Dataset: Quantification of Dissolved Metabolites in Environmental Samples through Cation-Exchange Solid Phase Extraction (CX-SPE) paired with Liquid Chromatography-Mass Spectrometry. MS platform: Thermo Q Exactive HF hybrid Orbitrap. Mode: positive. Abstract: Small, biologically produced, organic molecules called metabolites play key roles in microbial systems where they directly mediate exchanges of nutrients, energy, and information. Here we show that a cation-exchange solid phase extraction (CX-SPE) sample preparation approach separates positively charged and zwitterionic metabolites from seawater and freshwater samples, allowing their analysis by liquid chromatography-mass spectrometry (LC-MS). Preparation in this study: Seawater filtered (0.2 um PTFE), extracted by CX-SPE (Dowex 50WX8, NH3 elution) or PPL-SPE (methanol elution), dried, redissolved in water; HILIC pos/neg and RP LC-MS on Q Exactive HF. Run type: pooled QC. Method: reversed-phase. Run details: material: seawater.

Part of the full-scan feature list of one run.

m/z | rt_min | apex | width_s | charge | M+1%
197.173 | 5.86 | 4.8e4 | 11 | - | -
196.170 | 5.89 | 4.0e5 | 10 | - | -
199.988 | 5.89 | 3.0e5 | 12 | - | -
128.036 | 5.89 | 6.8e4 | 8 | - | -
174.091 | 5.89 | 6.5e4 | 4 | - | -
111.021 | 5.91 | 3.4e5 | 10 | - | -
180.138 | 5.91 | 9.8e4 | 7 | - | -
222.528 | 5.92 | 5.1e4 | 9 | - | -
284.128 | 5.95 | 1.1e5 | 42 | - | -
273.207 | 5.95 | 6.9e4 | 3 | - | -
162.091 | 5.96 | 6.0e4 | 10 | - | -
177.091 | 5.97 | 5.9e4 | 5 | - | -
230.175 | 5.98 | 2.7e5 | 3 | - | -
151.075 | 6.00 | 1.4e5 | 3 | - | -
199.988 | 6.00 | 3.0e5 | 7 | 1 | 6
470.371 | 6.01 | 3.2e5 | 3 | 1 | 24
183.989 | 6.01 | 6.5e4 | 9 | - | -
227.103 | 6.01 | 2.2e5 | 3 | - | -
328.223 | 6.01 | 2.0e5 | 3 | 1 | 20
246.113 | 6.01 | 1.1e5 | 3 | - | -
246.149 | 6.01 | 7.8e4 | 3 | - | -
283.165 | 6.02 | 9.1e4 | 3 | - | -
222.529 | 6.02 | 5.4e4 | 6 | - | -
305.147 | 6.02 | 5.2e4 | 3 | - | -
141.030 | 6.02 | 4.8e4 | 3 | - | -
175.075 | 6.05 | 7.9e4 | 7 | - | -
194.975 | 6.06 | 1.3e5 | 266 | - | -
209.077 | 6.06 | 8.2e4 | 47 | - | -
181.048 | 6.06 | 5.6e4 | 45 | - | -
183.989 | 6.06 | 6.3e4 | 3 | - | -
374.160 | 6.07 | 5.9e4 | 6 | - | -
183.989 | 6.08 | 6.6e4 | 4 | - | -
218.157 | 6.09 | 1.1e5 | 70 | - | -
221.075 | 6.09 | 9.0e4 | 4 | - | -
286.180 | 6.09 | 5.5e4 | 3 | - | -
187.133 | 6.09 | 5.4e4 | 3 | - | -
204.139 | 6.11 | 1.2e5 | 4 | - | -
111.021 | 6.12 | 3.5e5 | 2 | - | -
149.023 | 6.12 | 1.0e5 | 22 | - | -
167.070 | 6.13 | 3.6e5 | 3 | 1 | 12
102.027 | 6.13 | 5.6e4 | 4 | - | -
149.060 | 6.13 | 1.0e5 | 4 | - | -
190.058 | 6.13 | 6.1e4 | 14 | - | -
287.071 | 6.13 | 5.9e4 | 3 | - | -
466.078 | 6.13 | 5.5e4 | 14 | - | -
121.029 | 6.13 | 4.8e4 | 3 | - | -
188.564 | 6.14 | 4.1e5 | 41 | - | -
183.989 | 6.15 | 7.6e4 | 4 | - | -
123.551 | 6.15 | 4.8e4 | 10 | - | -
210.185 | 6.15 | 6.8e4 | 6 | - | -
191.107 | 6.15 | 5.5e4 | 4 | - | -
195.084 | 6.16 | 8.2e4 | 4 | - | -
268.170 | 6.17 | 1.1e5 | 4 | - | -
156.991 | 6.17 | 1.4e5 | 166 | - | -
422.143 | 6.17 | 1.3e5 | 3 | 1 | 27
144.138 | 6.18 | 2.9e5 | 4 | 1 | 10
163.039 | 6.18 | 7.4e4 | 3 | - | -
206.081 | 6.19 | 1.1e5 | 3 | - | -
236.165 | 6.19 | 1.4e5 | 3 | - | -
194.154 | 6.19 | 5.6e4 | 5 | - | -
198.185 | 6.20 | 6.2e4 | 25 | - | -
272.199 | 6.20 | 5.5e4 | 4 | - | -
111.021 | 6.21 | 3.6e5 | 8 | - | -
213.091 | 6.22 | 1.6e5 | 17 | - | -
421.093 | 6.24 | 1.4e5 | 3 | 1 | 24
225.094 | 6.24 | 8.9e4 | 5 | - | -
183.989 | 6.24 | 6.5e4 | 3 | - | -
166.086 | 6.24 | 4.5e4 | 9 | - | -
183.989 | 6.25 | 5.8e4 | 1 | - | -
217.078 | 6.26 | 5.9e4 | 3 | - | -
176.071 | 6.28 | 7.4e4 | 3 | - | -
181.090 | 6.29 | 9.0e4 | 40 | - | -
356.132 | 6.29 | 6.4e4 | 2 | - | -
121.101 | 6.29 | 4.5e4 | 4 | - | -
203.128 | 6.29 | 1.0e5 | 3 | - | -
182.581 | 6.29 | 6.4e4 | 3 | - | -
323.128 | 6.29 | 6.3e4 | 3 | - | -
185.117 | 6.29 | 5.3e4 | 4 | - | -
205.123 | 6.30 | 2.5e5 | 3 | 1 | 15
162.068 | 6.30 | 1.1e5 | 3 | - | -
151.075 | 6.30 | 7.5e4 | 4 | - | -
139.112 | 6.30 | 7.0e4 | 9 | - | -
222.529 | 6.30 | 5.3e4 | 9 | - | -
188.564 | 6.31 | 4.1e5 | 11 | - | -
183.989 | 6.31 | 6.0e4 | 2 | - | -
233.201 | 6.31 | 1.4e5 | 29 | - | -
149.096 | 6.31 | 1.1e5 | 5 | - | -
102.027 | 6.32 | 5.8e4 | 6 | - | -
167.107 | 6.33 | 1.4e5 | 4 | - | -
167.549 | 6.33 | 1.3e5 | 10 | - | -
183.989 | 6.33 | 6.9e4 | 2 | - | -
421.093 | 6.34 | 2.3e5 | 5 | 1 | 25
189.091 | 6.34 | 8.0e4 | 4 | - | -
175.076 | 6.35 | 9.5e4 | 3 | - | -
225.055 | 6.35 | 7.0e4 | 2 | - | -
243.065 | 6.35 | 4.8e4 | 3 | - | -
198.149 | 6.36 | 1.3e5 | 3 | - | -
216.160 | 6.36 | 1.0e5 | 3 | - | -
296.141 | 6.37 | 5.0e4 | 3 | - | -
181.054 | 6.38 | 1.4e5 | 3 | - | -
200.074 | 6.38 | 1.6e5 | 3 | - | -
180.138 | 6.38 | 1.1e5 | 6 | - | -
183.989 | 6.38 | 6.9e4 | 3 | - | -
199.988 | 6.39 | 3.0e5 | 33 | - | -
255.159 | 6.39 | 1.2e5 | 3 | - | -
147.081 | 6.40 | 4.5e4 | 8 | - | -
124.041 | 6.41 | 1.4e5 | 238 | - | -
240.069 | 6.41 | 6.2e4 | 49 | - | -
202.217 | 6.41 | 5.6e4 | 4 | - | -
163.075 | 6.42 | 1.1e5 | 6 | - | -
356.132 | 6.42 | 5.5e4 | 2 | - | -
102.533 | 6.42 | 3.7e5 | 41 | - | -
111.021 | 6.42 | 3.5e5 | 12 | - | -
94.546 | 6.42 | 1.1e5 | 6 | - | -
177.091 | 6.42 | 8.4e4 | 4 | - | -
109.522 | 6.42 | 8.4e4 | 7 | - | -
111.541 | 6.43 | 2.7e5 | 39 | - | -
209.077 | 6.43 | 1.2e5 | 6 | - | -
114.039 | 6.43 | 9.7e4 | 33 | - | -
153.033 | 6.43 | 8.7e4 | 353 | - | -
205.086 | 6.43 | 6.0e4 | 3 | - | -
110.519 | 6.43 | 5.6e4 | 17 | - | -
195.994 | 6.43 | 1.0e5 | 199 | - | -
186.019 | 6.43 | 6.2e4 | 44 | - | -
189.065 | 6.43 | 5.6e4 | 2 | - | -
193.974 | 6.43 | 5.2e4 | 21 | - | -
312.943 | 6.43 | 4.6e4 | 23 | - | -
215.980 | 6.43 | 4.5e4 | 14 | - | -
222.530 | 6.44 | 1.3e5 | 4 | - | -
203.121 | 6.44 | 7.2e4 | 38 | - | -
201.131 | 6.44 | 6.4e4 | 51 | - | -
268.882 | 6.44 | 5.5e4 | 86 | - | -
117.139 | 6.44 | 4.6e4 | 70 | - | -
206.152 | 6.44 | 3.9e5 | 3 | - | -
190.979 | 6.44 | 3.2e5 | 283 | - | -
110.522 | 6.44 | 3.2e5 | 218 | - | -
247.178 | 6.44 | 2.5e5 | 3 | 1 | 17
183.521 | 6.44 | 1.4e5 | 4 | - | -
184.821 | 6.44 | 1.2e5 | 2 | - | -
104.532 | 6.44 | 9.4e4 | 4 | - | -
225.196 | 6.45 | 3.8e5 | 3 | 1 | 17
193.615 | 6.45 | 2.4e5 | 3 | - | -
157.029 | 6.45 | 1.6e5 | 154 | - | -
101.985 | 6.45 | 1.4e5 | 240 | - | -
146.039 | 6.45 | 9.0e4 | 224 | - | -
155.991 | 6.45 | 7.3e4 | 215 | - | -
111.522 | 6.45 | 5.3e4 | 5 | - | -
211.984 | 6.45 | 4.9e4 | 8 | - | -
168.961 | 6.45 | 4.8e4 | 76 | - | -
152.995 | 6.45 | 1.8e5 | 230 | - | -
309.149 | 6.45 | 1.5e5 | 3 | - | -
113.036 | 6.45 | 9.9e4 | 8 | - | -
130.533 | 6.45 | 9.4e4 | 3 | - | -
206.154 | 6.45 | 9.1e4 | 9 | - | -
111.538 | 6.45 | 5.8e4 | 5 | - | -
295.147 | 6.45 | 4.8e4 | 3 | - | -
185.024 | 6.46 | 2.1e5 | 250 | - | -
125.038 | 6.46 | 1.8e5 | 132 | - | -
226.053 | 6.46 | 1.1e5 | 78 | - | -
170.097 | 6.46 | 7.5e4 | 27 | - | -
178.991 | 6.46 | 7.2e4 | 205 | - | -
166.159 | 6.46 | 5.4e4 | 3 | - | -
350.175 | 6.46 | 5.4e4 | 4 | - | -
283.274 | 6.46 | 4.7e4 | 3 | - | -
356.186 | 6.46 | 2.0e5 | 11 | - | -
124.044 | 6.46 | 6.1e4 | 20 | - | -
207.155 | 6.46 | 4.9e4 | 3 | - | -
326.840 | 6.46 | 4.9e4 | 85 | - | -
447.347 | 6.46 | 4.6e4 | 15 | - | -
222.532 | 6.47 | 9.5e4 | 2 | - | -
201.150 | 6.47 | 6.5e4 | 56 | - | -
108.081 | 6.47 | 6.2e4 | 182 | - | -
247.013 | 6.47 | 4.7e4 | 13 | - | -
140.015 | 6.48 | 7.8e4 | 110 | - | -
158.986 | 6.48 | 7.2e4 | 212 | - | -
109.042 | 6.48 | 6.0e4 | 35 | - | -
152.036 | 6.49 | 7.9e4 | 403 | - | -
234.170 | 6.50 | 9.2e4 | 3 | - | -
251.071 | 6.51 | 5.1e4 | 2 | - | -
151.075 | 6.51 | 8.2e4 | 5 | - | -
232.097 | 6.51 | 5.9e4 | 3 | - | -
254.081 | 6.51 | 4.5e4 | 3 | - | -
357.189 | 6.52 | 5.0e4 | 8 | - | -
189.091 | 6.53 | 9.4e4 | 3 | - | -
271.097 | 6.53 | 7.2e4 | 3 | - | -
253.086 | 6.53 | 6.5e4 | 3 | - | -
169.122 | 6.53 | 5.3e4 | 10 | - | -
189.060 | 6.53 | 2.3e5 | 10 | - | -
274.090 | 6.53 | 1.9e5 | 9 | 2 | 29
217.089 | 6.53 | 1.8e5 | 35 | - | -
165.091 | 6.53 | 1.3e5 | 4 | - | -
438.083 | 6.53 | 1.0e5 | 13 | 1 | 28
176.554 | 6.54 | 2.6e5 | 7 | - | -
163.075 | 6.54 | 1.8e5 | 4 | - | -
259.148 | 6.54 | 1.6e5 | 21 | - | -
391.285 | 6.54 | 1.4e5 | 20 | 1 | 30
209.077 | 6.54 | 1.3e5 | 14 | - | -
190.058 | 6.54 | 1.1e5 | 12 | - | -
380.096 | 6.54 | 8.7e4 | 16 | - | -
228.232 | 6.54 | 8.4e4 | 10 | - | -
